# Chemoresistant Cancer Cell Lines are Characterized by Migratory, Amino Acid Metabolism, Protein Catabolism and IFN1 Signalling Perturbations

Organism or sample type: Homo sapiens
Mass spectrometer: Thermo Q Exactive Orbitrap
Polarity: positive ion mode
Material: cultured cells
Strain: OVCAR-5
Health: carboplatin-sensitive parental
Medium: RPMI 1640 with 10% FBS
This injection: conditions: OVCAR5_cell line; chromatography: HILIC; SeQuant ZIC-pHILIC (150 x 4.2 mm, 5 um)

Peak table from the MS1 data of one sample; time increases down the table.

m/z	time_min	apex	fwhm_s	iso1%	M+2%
414.7807	10.32	6.9e5	14	-	-
268.1616	10.34	2.3e6	15	-	-
178.0861	10.34	6.4e5	10	-	-
192.0654	10.35	2.3e6	17	-	-
231.0739	10.35	1.7e6	13	-	-
136.0756	10.35	1.0e6	17	-	-
400.2437	10.35	8.7e5	30	-	-
139.0978	10.37	1.2e6	22	-	-
132.1443	10.37	1.2e6	10	-	-
356.2791	10.40	6.9e5	14	-	-
85.0522	10.41	1.2e6	15	-	-
395.2150	10.41	8.8e5	11	-	-
136.0636	10.41	7.3e5	11	-	-
475.3257	10.43	3.4e6	26	29	-
701.4915	10.43	1.3e6	15	-	-
186.1124	10.43	7.4e5	14	-	-
153.0355	10.43	7.2e5	13	-	-
209.1023	10.43	6.6e5	6	-	-
90.0914	10.43	6.3e5	7	-	-
539.1591	10.44	1.2e6	12	-	-
144.9974	10.44	8.9e5	5	-	-
102.0552	10.46	5.9e5	7	-	-
410.1168	10.47	2.0e6	13	-	-
193.0584	10.47	1.9e6	13	-	-
450.0483	10.47	8.5e5	10	-	-
321.0061	10.47	8.0e5	11	-	-
145.0305	10.47	5.7e5	13	-	-
147.0763	10.49	3.0e6	15	-	-
130.0367	10.49	2.5e6	13	-	-
813.2159	10.49	1.4e6	13	-	-
375.2388	10.49	6.8e5	9	-	-
229.1814	10.49	6.3e5	14	-	-
249.1561	10.49	6.1e5	6	-	-
130.0305	10.50	2.5e6	11	-	-
130.0661	10.50	2.4e6	5	-	-
131.0473	10.50	2.0e6	15	-	-
132.1185	10.50	1.5e6	5	-	-
259.0641	10.50	1.4e6	11	-	-
149.0232	10.50	7.6e5	25	-	-
194.0846	10.52	2.1e6	23	-	-
322.8669	10.52	6.3e5	10	-	-
702.4970	10.52	6.2e5	5	-	-
172.1164	10.52	6.2e5	16	-	-
123.0552	10.53	1.5e6	15	-	-
144.9667	10.53	1.4e6	13	-	-
145.0013	10.53	1.0e6	5	-	-
116.0708	10.55	1.5e6	17	-	-
227.6771	10.55	1.1e6	15	-	-
239.1057	10.55	9.9e5	16	-	-
195.1222	10.55	9.0e5	63	-	-
249.1842	10.55	6.6e5	9	-	-
248.1491	10.56	3.1e6	12	-	-
174.0137	10.56	1.0e6	39	-	-
130.0333	10.58	2.1e6	5	-	-
144.9979	10.58	1.6e6	4	-	-
146.9602	10.58	9.2e5	5	-	-
144.9620	10.59	1.9e6	15	-	-
322.8276	10.59	6.3e5	15	-	-
215.0355	10.59	6.0e5	10	-	-
414.7809	10.61	9.3e5	8	-	-
385.1012	10.61	8.0e5	14	-	-
132.0790	10.61	7.7e5	10	-	-
189.0872	10.62	1.7e6	14	-	-
324.8654	10.62	8.5e5	11	-	-
269.0879	10.62	7.7e5	10	-	-
331.2540	10.62	7.3e5	12	-	-
291.0700	10.64	8.7e5	9	-	-
760.5825	10.65	1.9e6	23	-	-
212.0788	10.65	1.2e6	6	-	-
215.0942	10.65	1.1e6	10	-	-
349.7660	10.65	9.4e5	13	-	-
164.9816	10.65	9.1e5	23	-	-
358.2698	10.67	1.6e6	21	-	-
212.1162	10.67	1.5e6	20	-	-
788.6139	10.67	5.8e5	10	-	-
309.9671	10.68	1.9e6	18	-	-
212.0741	10.68	1.8e6	14	-	-
137.0460	10.68	9.3e5	8	-	-
212.8974	10.68	8.9e5	18	-	-
391.2840	10.68	8.4e5	29	-	-
132.0641	10.70	2.2e6	15	-	-
235.0502	10.70	2.1e6	16	-	-
144.9382	10.70	8.7e5	11	-	-
280.1391	10.70	8.1e5	10	-	-
145.0301	10.70	7.8e5	5	-	-
214.1001	10.72	2.5e6	14	-	-
455.2048	10.72	1.5e6	13	-	-
257.1496	10.72	1.1e6	15	-	-
400.8976	10.72	9.5e5	16	-	-
115.0756	10.72	9.3e5	15	-	-
258.1085	10.72	8.6e5	9	-	-
557.1799	10.72	8.6e5	6	-	-
132.0609	10.73	2.8e6	15	-	-
324.1103	10.73	2.2e6	11	28	51
311.9653	10.73	2.0e6	15	-	-
336.1769	10.73	1.6e6	16	-	-
145.0056	10.73	1.5e6	15	-	-
322.8276	10.73	8.8e5	14	-	-
123.9549	10.73	6.6e5	14	-	-
118.1192	10.75	2.9e6	6	-	-
